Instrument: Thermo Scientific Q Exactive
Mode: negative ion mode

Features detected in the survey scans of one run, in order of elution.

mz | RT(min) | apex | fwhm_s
252.490 | 14.32 | 2.7e5 | 7
686.797 | 14.32 | 2.6e5 | 7
495.868 | 14.32 | 2.6e5 | 5
700.919 | 14.32 | 2.5e5 | 8
722.898 | 14.32 | 2.5e5 | 9
307.997 | 14.32 | 2.4e5 | 14
551.952 | 14.32 | 2.3e5 | 20
872.868 | 14.32 | 1.5e5 | 15
480.023 | 14.34 | 8.7e5 | 8
302.902 | 14.34 | 8.2e5 | 14
487.923 | 14.34 | 8.2e5 | 11
265.042 | 14.34 | 7.9e5 | 8
521.024 | 14.34 | 7.9e5 | 9
176.936 | 14.34 | 7.8e5 | 9
447.008 | 14.34 | 7.7e5 | 7
509.990 | 14.34 | 7.6e5 | 17
458.000 | 14.34 | 7.3e5 | 7
573.017 | 14.34 | 7.2e5 | 7
841.095 | 14.34 | 5.9e5 | 8
509.448 | 14.34 | 5.8e5 | 15
640.938 | 14.34 | 5.7e5 | 8
599.937 | 14.34 | 5.7e5 | 14
566.839 | 14.34 | 5.7e5 | 11
562.026 | 14.34 | 5.5e5 | 7
558.935 | 14.34 | 5.4e5 | 15
621.419 | 14.34 | 5.3e5 | 7
655.020 | 14.34 | 5.3e5 | 5
692.889 | 14.34 | 5.3e5 | 14
517.933 | 14.34 | 5.3e5 | 16
550.449 | 14.34 | 5.1e5 | 8
629.947 | 14.34 | 5.0e5 | 15
561.481 | 14.34 | 4.0e5 | 5
547.902 | 14.34 | 3.9e5 | 12
664.815 | 14.34 | 3.9e5 | 9
812.847 | 14.34 | 3.9e5 | 15
227.087 | 14.34 | 3.8e5 | 34
591.451 | 14.34 | 3.7e5 | 12
577.913 | 14.34 | 3.6e5 | 11
446.422 | 14.34 | 3.6e5 | 7
479.479 | 14.34 | 3.5e5 | 8
